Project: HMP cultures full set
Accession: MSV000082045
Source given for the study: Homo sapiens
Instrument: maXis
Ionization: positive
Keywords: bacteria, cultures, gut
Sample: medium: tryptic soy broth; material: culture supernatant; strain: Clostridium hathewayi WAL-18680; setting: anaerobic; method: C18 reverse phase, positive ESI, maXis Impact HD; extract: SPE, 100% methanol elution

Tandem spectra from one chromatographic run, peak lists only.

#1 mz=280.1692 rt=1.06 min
m/z (Th)       abundance %
=============================
84.0853        14
86.0972        100
101.0812       15
101.1144       11
116.0722       15
127.0891       20
129.1040       25
130.0901       12
136.0788       12
137.0819       12
147.1142       22
148.1138       11
169.1353       21
172.1184       17
214.1575       11
231.1167       15
244.1681       44
245.1341       15
245.1554       12
256.1696       15
265.1373       18
270.1201       18

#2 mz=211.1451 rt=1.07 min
m/z (Th)       abundance %
=============================
84.0442        6
86.0987        18
98.0605        5
102.9757       11
105.9327       6
116.9987       5
120.0792       7
125.0013       8
132.0869       10
148.0296       10
153.0616       7
154.0692       8
155.1478       12
159.0900       7
165.1384       7
178.0631       14
183.1470       15
211.1471       100

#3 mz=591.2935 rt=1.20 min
m/z (Th)       abundance %
=============================
84.0469        6
84.0788        4
110.0709       11
129.1018       11
159.0874       5
178.1289       10
217.1219       5
223.1548       15
224.1626       7
225.1274       5
229.1199       5
231.1105       5
235.0937       8
244.1319       7
251.1508       7
332.1463       24
351.1641       5
508.7619       4
517.7727       9
582.3000       6
582.7905       6
591.2933       100

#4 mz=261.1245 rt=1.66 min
m/z (Th)       abundance %
=============================
79.0544        6
84.0813        11
86.0967        13
98.0611        5
103.0543       4
107.0495       33
113.0765       4
116.0716       32
119.0499       5
120.0815       48
121.0839       4
136.0765       56
137.0823       7
138.0714       4
147.0439       5
154.0756       14
155.0833       7
188.0741       5
215.1173       4
217.1428       5
224.7545       4
261.1265       100

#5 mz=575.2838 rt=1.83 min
m/z (Th)       abundance %
=============================
120.0804       39
187.1089       10
198.1147       11
213.1237       21
216.1014       8
216.1224       10
217.1344       22
226.1220       15
234.1014       10
245.1265       26
246.1332       7
260.1577       7
314.1704       11
331.1622       42
332.1713       9
350.2061       13
428.1768       8
428.2149       39
429.2141       7
458.2595       8
470.2486       10
575.2808       100

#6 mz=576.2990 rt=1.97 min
m/z (Th)       abundance %
=============================
110.0710       25
120.0811       52
155.0949       36
207.1250       16
213.1283       57
214.1277       17
216.1022       27
216.1242       25
217.0845       23
217.1287       52
226.1211       23
235.1271       22
245.1303       58
266.1239       24
314.1738       96
315.1744       17
331.1621       54
363.1804       17
405.7295       16
419.7198       31
428.2146       65
576.2972       100

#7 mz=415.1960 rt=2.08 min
m/z (Th)       abundance %
=============================
86.0990        5
91.0536        7
110.0722       12
119.0547       6
127.0870       6
129.1060       5
136.0770       100
137.0785       12
157.0987       7
160.0766       5
185.0922       8
188.0711       5
215.1363       5
227.1140       40
228.1142       5
239.1069       8
244.1399       16
282.1480       8
287.1418       8
296.1515       6
379.2149       7
407.2025       12

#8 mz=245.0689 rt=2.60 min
m/z (Th)       abundance %
=============================
98.0358        10
103.0297       1
120.0516       50
121.0555       3
126.0491       1
131.0171       2
137.0358       1
153.0292       5
154.0365       33
155.0398       2
172.0714       6
189.0942       1
217.0813       10
218.0821       1
245.0690       100

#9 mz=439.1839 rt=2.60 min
m/z (Th)       abundance %
=============================
86.0756        42
98.0372        6
116.0428       24
120.0524       3
126.0232       3
155.0444       4
169.0922       2
183.1051       51
184.1069       6
185.1202       3
211.0926       100
212.0957       12
213.1078       5
215.0867       2
229.0994       30
230.1009       3
296.1563       3
324.1491       56
325.1508       9
326.1279       41
327.1317       5
439.1835       74

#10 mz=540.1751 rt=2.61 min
m/z (Th)       abundance %
=============================
86.0759        22
126.0255       5
141.0676       8
155.0806       14
167.0769       4
183.0685       8
183.1054       14
195.0656       5
200.0909       68
201.0928       7
211.0928       9
215.0870       100
216.0894       10
228.0790       20
294.1089       5
308.1223       11
312.1158       4
316.1102       8
391.1359       5
409.1432       7
418.1392       7
537.1708       7

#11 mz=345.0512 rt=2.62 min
m/z (Th)       abundance %
=============================
83.0196        3
86.0546        25
92.9987        3
110.0176       100
111.0200       4
116.0137       33
137.9993       7
165.9803       8
178.0467       30
179.0494       3
183.0605       6
206.0274       4
211.0410       4
217.0427       7
223.0461       50
224.0480       7
229.0424       64
230.0451       8
234.0094       5
251.0271       85
252.0301       10
330.0294       3

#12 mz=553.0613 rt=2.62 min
m/z (Th)       abundance %
=============================
86.0544        6
98.0122        2
125.9936       3
141.0330       3
155.0421       6
171.0648       2
183.0224       4
195.0174       2
200.0414       14
228.0223       6
229.0422       30
230.0458       4
263.0098       18
325.0274       5
326.0471       100
327.0496       17
360.0146       35

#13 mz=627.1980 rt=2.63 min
m/z (Th)       abundance %
=============================
120.0520       7
127.0564       16
155.0444       27
156.0461       2
183.1058       4
217.0818       18
218.0848       3
229.0999       54
230.1022       6
240.1141       2
245.0696       9
252.0744       2
270.0807       3
286.1076       19
287.1107       2
383.1369       100
384.1396       21
385.1420       2
399.1075       6
527.6741       3
530.1689       6
627.1980       88

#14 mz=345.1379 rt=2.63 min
m/z (Th)       abundance %
=============================
83.0413        3
86.0761        28
95.0377        3
110.0451       100
111.0477       7
116.0431       33
138.0328       6
166.0217       8
178.0913       36
179.0921       3
183.1055       5
206.0804       4
211.0927       4
217.0994       5
223.1023       53
224.1040       5
229.0997       51
230.1033       5
234.0686       7
251.0902       70
252.0920       8
330.1133       3

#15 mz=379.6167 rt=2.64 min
m/z (Th)       abundance %
=============================
84.0245        30
102.0309       52
118.0583       99
120.0523       45
141.0684       12
143.0840       61
169.0577       16
169.0933       10
171.0725       50
183.0690       18
199.0602       32
217.0818       100
218.0848       12
227.0484       63
229.0634       37
245.0693       84
247.0725       12
268.1011       52
316.0904       13
326.0934       21
344.0994       79
345.0992       11

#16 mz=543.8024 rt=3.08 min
m/z (Th)       abundance %
=============================
86.0983        13
116.0715       100
120.0565       16
152.0723       16
154.1228       13
180.1025       26
181.1042       9
182.1159       14
195.1496       15
223.1452       58
229.1547       60
230.1599       7
233.1402       40
234.1401       7
251.1383       38
252.1407       11
261.1389       8
279.1360       45
280.1354       8
376.1832       8
533.2513       7
542.2464       7

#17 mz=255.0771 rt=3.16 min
m/z (Th)       abundance %
=============================
103.0573       5
128.0632       5
130.0639       7
137.0241       5
153.0570       11
154.0641       19
155.0700       12
163.0753       5
166.0919       5
181.0781       67
182.0607       11
208.0617       5
208.1383       8
209.0748       42
210.0762       6
227.0836       100
228.0866       12
237.0666       30
237.1767       6
244.0892       5
253.1530       4
255.0756       85

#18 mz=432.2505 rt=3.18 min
m/z (Th)       abundance %
=============================
86.0984        8
97.0669        3
121.0773       4
148.0755       5
149.0697       4
165.1396       9
184.0809       4
188.0712       6
207.0946       4
209.1655       13
210.1643       3
255.1505       4
262.1615       3
270.1488       3
276.2085       6
304.2030       5
306.2204       100
307.2273       9
355.1463       3
371.1908       4
373.1585       6
432.2513       40

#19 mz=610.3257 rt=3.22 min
m/z (Th)       abundance %
=============================
86.0956        5
138.0921       36
139.0963       5
184.0804       100
185.0836       9
186.0754       6
198.1253       5
213.0881       5
215.1372       7
226.1172       11
229.1506       8
230.1152       88
231.1153       6
232.1219       5
283.1479       18
311.1433       13
312.1427       6
339.2076       11
344.1849       4
446.2324       5
468.2429       15
581.3279       12

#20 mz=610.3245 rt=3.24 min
m/z (Th)       abundance %
=============================
86.0980        42
116.0672       11
133.0628       13
136.0793       9
138.0907       52
184.0801       100
197.1304       11
198.1251       9
226.1197       24
227.1044       12
229.1559       12
230.1171       75
244.1308       31
245.1359       11
283.1522       19
311.1428       17
327.2205       10
339.2050       10
360.1971       13
447.2477       11
468.2512       20
581.3370       11

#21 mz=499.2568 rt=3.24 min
m/z (Th)       abundance %
=============================
116.0687       29
120.0789       16
164.1099       14
180.1028       32
188.1091       14
190.0927       12
191.0202       12
209.1239       18
229.1589       58
244.1006       18
244.1346       13
245.1344       12
286.1797       16
287.1788       11
315.1745       31
343.1647       100
344.1722       12
371.1587       13
374.1859       15
383.2269       23
468.2072       34
497.2725       11

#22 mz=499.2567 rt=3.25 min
m/z (Th)       abundance %
=============================
85.0784        22
86.0968        54
136.0813       25
177.1421       23
180.1048       28
209.1644       19
210.1261       24
211.1449       24
229.1351       20
229.1639       34
230.1172       19
230.1561       22
244.0950       37
265.1514       28
286.1414       27
307.1799       22
315.1678       21
324.1349       20
343.1677       100
374.1855       31
386.1729       29
497.2424       35

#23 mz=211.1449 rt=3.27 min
m/z (Th)       abundance %
=============================
86.0957        11
98.0586        3
98.9632        4
138.1299       3
140.0531       4
169.0201       3
169.0743       4
183.1499       10
184.1153       6
192.0629       6
193.1259       5
203.1232       5
211.1434       100

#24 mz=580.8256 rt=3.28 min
m/z (Th)       abundance %
=============================
112.0877       9
183.1164       8
186.1087       7
194.1202       35
223.1439       35
224.0054       6
229.1535       100
230.1600       16
231.1587       6
251.1394       7
252.1412       7
263.1279       6
278.0097       6
279.1317       21
280.1114       6
312.1235       7
327.2131       7
337.1327       7
376.1880       6
385.1691       6
413.2360       8
579.2736       7

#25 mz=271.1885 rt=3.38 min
m/z (Th)       abundance %
=============================
86.0625        18
88.0783        21
102.0938       13
106.0873       19
109.1044       19
121.0287       13
155.0876       10
160.0771       11
167.1451       10
172.0660       9
181.1006       17
195.1373       47
212.0671       12
219.0993       16
227.0914       10
228.9928       12
238.1982       12
251.1403       14
255.1617       20
256.2633       34
259.1200       13
271.1909       100

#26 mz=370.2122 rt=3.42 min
m/z (Th)       abundance %
=============================
87.0967        11
129.1042       10
160.0521       43
178.0626       58
179.0658       11
183.1513       16
184.1577       12
188.0487       39
206.0596       29
207.0538       12
207.0749       10
211.1509       17
217.0757       9
229.1559       100
230.1585       10
240.0996       11
273.1360       93
274.0515       11
274.1342       19
301.1308       87
302.1389       11
303.1342       10

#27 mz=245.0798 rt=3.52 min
m/z (Th)       abundance %
=============================
98.0618        6
120.0797       10
125.0735       4
127.1153       4
142.0706       5
148.0718       6
153.0622       4
167.0194       6
170.1045       7
185.9823       3
205.0177       3
213.0428       3
217.1407       4
218.0813       5
226.0558       4
226.1817       7
226.2168       5
227.1781       6
233.0733       7
233.1397       3
245.0800       100

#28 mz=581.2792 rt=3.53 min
m/z (Th)       abundance %
=============================
86.0990        13
120.0789       10
163.0173       9
170.1174       15
185.0892       10
224.1001       11
227.1045       16
239.0726       11
240.1051       10
284.1306       14
298.1397       13
299.0834       9
331.6655       13
340.6798       9
346.1789       12
360.1915       11
369.1977       15
395.7094       12
531.7458       40
532.2446       11
532.7761       18
581.2758       100

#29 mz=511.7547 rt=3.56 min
m/z (Th)       abundance %
=============================
119.0839       3
124.9925       4
131.0878       3
145.1013       3
147.1182       4
189.1671       3
201.0060       7
219.0205       4
237.0280       4
261.0291       7
279.0389       10
280.0670       15
365.0898       5
425.1012       5
481.0852       20
491.2383       15
491.7470       9
500.2462       100
500.7491       42
501.2511       16
501.7545       6
511.7525       3

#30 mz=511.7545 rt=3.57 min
m/z (Th)       abundance %
=============================
119.0877       7
120.0811       6
159.1198       7
164.0803       5
170.9987       9
185.0178       13
219.0128       7
237.0312       11
245.1061       6
261.0332       7
271.0598       6
279.0511       6
280.0650       17
425.0833       7
427.2161       6
440.2404       6
481.0900       18
491.2407       9
500.2470       100
500.7471       75
501.2371       7
511.7523       8

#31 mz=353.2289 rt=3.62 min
m/z (Th)       abundance %
=============================
98.0657        9
98.0983        15
117.0726       9
126.0483       8
145.0997       14
154.0620       11
155.0496       11
180.1038       10
181.0734       17
200.1424       9
207.1469       8
209.0763       8
212.8930       8
219.0891       9
223.1080       9
235.0769       9
269.0853       10
285.1267       9
313.0073       10
329.1211       9
332.6765       10
353.2333       100

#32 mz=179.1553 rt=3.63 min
m/z (Th)       abundance %
=============================
91.0221        6
122.0783       12
123.0900       19
124.0922       6
124.1059       8
135.0814       5
135.1063       6
138.0721       7
152.1118       10
166.0058       7
166.2032       3
179.1569       100

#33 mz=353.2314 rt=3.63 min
m/z (Th)       abundance %
=============================
84.0472        15
86.0624        32
111.0762       13
119.0881       21
162.0965       12
175.0080       11
198.0867       13
215.0814       14
216.2154       11
226.1515       11
230.1510       16
244.1814       10
246.0050       10
263.0749       18
270.1880       10
277.2132       11
282.1548       9
284.1398       11
305.0620       11
331.1590       10
351.2072       14
353.2283       100

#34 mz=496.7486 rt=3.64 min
m/z (Th)       abundance %
=============================
83.0738        5
85.0281        6
86.1057        5
112.1236       5
161.1307       8
170.9998       5
182.9977       5
189.0067       5
203.1826       5
206.9971       5
231.0197       6
249.0273       9
323.0331       5
325.2417       9
412.2207       7
451.0811       16
476.2323       13
476.7352       20
477.2535       7
485.2391       100
485.7411       52
486.2503       7

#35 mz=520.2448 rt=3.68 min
m/z (Th)       abundance %
=============================
97.0301        8
151.9678       9
206.0797       10
240.1075       10
249.1633       8
263.0810       15
264.0943       8
278.1247       9
305.0594       10
306.1737       9
309.1255       9
311.1389       9
333.1567       10
392.1664       10
414.6756       8
463.1637       10
463.7018       61
464.2055       47
481.1888       10
516.6854       8
517.2060       9
520.2452       100

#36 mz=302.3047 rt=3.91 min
m/z (Th)       abundance %
=============================
84.0429        43
85.1048        39
88.0783        37
102.0978       100
106.0865       98
113.0644       70
133.9268       33
159.1161       46
165.0458       33
168.9763       50
184.0259       35
189.0111       48
206.9295       69
232.0785       59
249.0976       37
255.1178       52
260.0986       74
284.2962       43
285.2918       41

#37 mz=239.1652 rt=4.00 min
m/z (Th)       abundance %
=============================
84.9617        16
101.0591       7
109.0599       12
114.9699       12
121.0258       9
126.1480       10
137.0713       11
137.0949       11
141.0600       8
145.0895       4
153.0520       8
154.0646       12
155.9811       9
159.0115       8
161.1359       12
165.0558       8
174.0080       7
193.1564       7
215.0397       8
224.1162       8
239.1653       100

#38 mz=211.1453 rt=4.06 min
m/z (Th)       abundance %
=============================
86.0574        6
86.0960        15
110.0603       5
115.9559       3
123.0773       3
124.9952       4
125.9873       5
138.1310       6
139.0587       6
154.0749       8
155.1587       10
180.1110       4
208.9273       5
209.1542       3
211.1474       100

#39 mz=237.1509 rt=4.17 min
m/z (Th)       abundance %
=============================
81.0743        14
93.0560        12
131.1068       6
159.0174       8
160.9534       8
207.0167       15
214.0052       11
216.1619       11
231.0971       19
237.1494       100

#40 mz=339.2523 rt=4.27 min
m/z (Th)       abundance %
=============================
80.9507        11
108.9938       10
112.0705       11
129.1042       10
137.0858       15
168.9772       11
178.0652       16
181.0297       8
187.9685       11
194.0562       7
201.1696       13
205.9533       8
211.1026       8
213.0098       7
216.0557       10
237.1538       10
263.0569       7
274.0292       9
283.0882       10
329.1383       7
337.2337       13
339.2518       100

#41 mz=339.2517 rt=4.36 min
m/z (Th)       abundance %
=============================
167.1501       4
178.9900       4
181.0836       6
196.0032       3
229.1481       4
243.1101       6
247.1216       3
261.1576       8
272.1530       5
291.0936       4
292.0287       4
294.0956       9
295.1615       6
327.0560       4
333.1098       4
333.1391       5
335.1525       8
337.1090       23
337.1694       4
337.2312       7
339.2546       100

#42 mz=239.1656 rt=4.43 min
m/z (Th)       abundance %
=============================
95.0904        8
124.0555       7
151.9787       7
197.1083       7
200.1980       7
207.1274       7
239.1629       100

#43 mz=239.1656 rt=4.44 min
m/z (Th)       abundance %
=============================
94.0757        8
95.0516        10
112.1210       9
123.1158       5
162.0619       10
178.1388       4
186.1174       11
189.0099       13
236.1241       17
239.1651       100

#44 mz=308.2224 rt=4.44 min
m/z (Th)       abundance %
=============================
101.9856       11
105.0650       10
111.0504       10
136.0644       8
152.0634       9
154.0846       7
166.8507       9
188.9881       11
203.0825       8
206.0685       4
222.8499       7
241.8803       6
246.1426       5
247.0564       9
261.1382       7
265.9508       9
275.9481       11
299.1546       11
306.1850       6
308.2209       100

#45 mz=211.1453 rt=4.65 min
m/z (Th)       abundance %
=============================
82.0633        5
86.0984        4
98.8846        3
98.9767        3
114.0922       7
144.0005       3
154.0777       10
154.1441       5
155.0645       4
166.1327       4
176.8976       6
211.1475       100

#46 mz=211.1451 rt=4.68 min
m/z (Th)       abundance %
=============================
86.0976        8
98.0615        14
99.0637        6
114.0591       7
125.9885       8
131.9301       10
132.9293       7
138.1299       30
140.1469       10
154.0765       5
166.1253       9
184.1469       6
211.1436       100

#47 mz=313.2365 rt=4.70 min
m/z (Th)       abundance %
=============================
109.1046       8
130.0641       6
134.0820       8
146.0608       3
148.0867       7
149.0612       12
179.0849       8
188.0672       5
188.8283       5
211.2091       10
218.0542       4
221.1156       5
234.8954       3
272.9957       8
285.1158       6
313.2359       100

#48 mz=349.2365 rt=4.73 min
m/z (Th)       abundance %
=============================
84.9551        4
85.1025        3
87.0563        4
99.9876        4
137.0842       3
152.9256       4
206.9666       4
216.9998       4
232.9647       4
243.1132       4
277.0473       3
299.9688       3
306.0568       3
307.1857       2
318.8679       3
319.1599       3
329.0844       3
345.1894       3
349.2370       100

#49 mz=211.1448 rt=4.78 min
m/z (Th)       abundance %
=============================
86.0919        5
98.0652        9
109.0778       9
125.0717       15
125.0958       12
135.0561       19
139.1251       14
140.0284       11
154.0703       20
155.0761       9
155.1593       18
157.0175       6
183.1458       8
195.1392       7
211.1485       100

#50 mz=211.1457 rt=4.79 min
m/z (Th)       abundance %
=============================
85.1014        5
98.0546        7
114.0941       10
115.0951       4
122.0833       14
125.0692       7
138.1273       8
154.0842       12
155.1529       6
170.0774       13
173.0127       7
183.1468       10
185.1617       8
193.9534       7
203.0417       8
211.1430       100

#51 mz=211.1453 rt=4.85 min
m/z (Th)       abundance %
=============================
84.9599        32
86.0960        100
98.0579        55
110.0771       64
153.0589       19
182.0242       31
183.1528       34
190.0008       35

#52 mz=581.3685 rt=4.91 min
m/z (Th)       abundance %
=============================
133.0897       3
168.0484       4
182.0898       3
199.0955       14
201.0307       3
265.8656       4
268.9910       3
298.8662       4
357.0176       4
361.6790       4
370.0323       3
377.1402       4
407.2797       4
417.4282       4
419.9449       4
430.9949       3
528.4113       3
548.9236       3
561.3815       6
568.7365       5
574.5065       3
581.3677       100

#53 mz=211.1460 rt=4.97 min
m/z (Th)       abundance %
=============================
84.9605        10
86.0984        13
96.0461        8
98.0602        7
114.0868       6
130.0454       11
138.1346       11
140.1476       9
147.1179       7
154.0734       9
155.0846       6
183.1488       18
211.1436       100

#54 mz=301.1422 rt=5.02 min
m/z (Th)       abundance %
=============================
125.9860       12
133.1048       11
137.0994       9
139.0098       9
165.9762       12
171.0182       8
181.9579       12
182.9773       11
184.0592       10
184.0888       12
202.9764       15
207.0845       12
223.1380       12
250.8663       10
264.7198       21
272.1017       9
277.0794       14
277.1115       9
283.1527       11
283.2951       10
299.0997       9
301.1454       100

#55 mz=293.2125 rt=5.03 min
m/z (Th)       abundance %
=============================
79.0545        7
81.0731        6
84.9495        5
98.0360        7
107.0940       5
109.0984       8
121.1034       5
135.1190       8
139.0413       21
139.0741       5
140.0421       6
157.0741       6
167.0696       10
168.1124       10
224.1743       9
237.2081       8
238.1220       5
248.2112       6
258.2726       8
271.8757       6
275.1952       6
293.2100       100

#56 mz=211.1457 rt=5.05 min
m/z (Th)       abundance %
=============================
83.0849        7
85.1041        6
86.0969        14
97.9911        10
98.0599        12
121.0686       6
125.9858       8
136.1142       6
137.0988       8
154.0751       13
155.1561       7
168.1423       9
169.0781       10
176.0542       9
193.0871       5
211.1467       100

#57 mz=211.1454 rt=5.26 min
m/z (Th)       abundance %
=============================
86.0683        8
98.0588        13
111.0539       8
113.0699       9
114.0891       7
126.0648       6
138.1258       6
152.0767       8
153.0657       8
154.0709       7
182.1429       8
183.1524       10
187.9339       4
194.1177       6
211.1471       100

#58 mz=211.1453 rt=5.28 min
m/z (Th)       abundance %
=============================
86.0988        6
98.0636        15
109.1003       9
110.9725       8
114.0929       10
126.1311       7
151.0347       7
153.0624       5
183.1513       4
187.0786       10
194.9125       7
211.1436       100

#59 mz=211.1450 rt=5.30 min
m/z (Th)       abundance %
=============================
86.0951        12
95.0869        6
97.1003        8
122.9657       8
132.0776       9
152.1483       7
153.0651       6
155.1613       7
157.0166       5
166.1212       5
183.1502       20
204.9773       5
211.1426       100

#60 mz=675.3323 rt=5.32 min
m/z (Th)       abundance %
=============================
97.0296        3
98.9860        20
109.0286       13
140.9947       11
173.0212       12
183.0070       5
207.0058       34
225.0173       3
243.0289       11
245.0447       5
267.1176       3
281.0426       29
282.0496       5
299.0452       5
313.2701       3
317.0638       100
318.0641       9
319.0652       4
363.2059       2
377.0274       2
461.2734       3
588.9659       3

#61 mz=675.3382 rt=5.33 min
m/z (Th)       abundance %
=============================
81.0340        4
98.9844        15
109.0285       11
127.0390       4
155.0122       4
171.0043       4
173.0230       21
183.0095       6
207.0064       31
208.0089       3
225.0135       3
243.0256       10
244.0491       2
245.0448       5
281.0436       37
299.0469       3
317.0650       100
318.0661       11

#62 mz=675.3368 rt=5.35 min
m/z (Th)       abundance %
=============================
81.0346        8
82.0405        3
98.9829        6
109.0339       6
127.0431       6
128.0445       3
146.0519       3
155.0156       5
173.0227       8
207.0086       22
208.0122       5
208.9993       4
225.0160       5
243.0297       24
245.0470       3
281.0455       24
299.0587       5
317.0651       100
318.0691       6
343.2697       3
568.1336       3
635.2964       4

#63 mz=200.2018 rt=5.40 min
m/z (Th)       abundance %
=============================
83.0873        8
84.0945        11
84.9606        8
86.1027        13
97.0974        5
117.9387       7
136.0569       10
145.0817       13
169.9492       8
200.2002       100
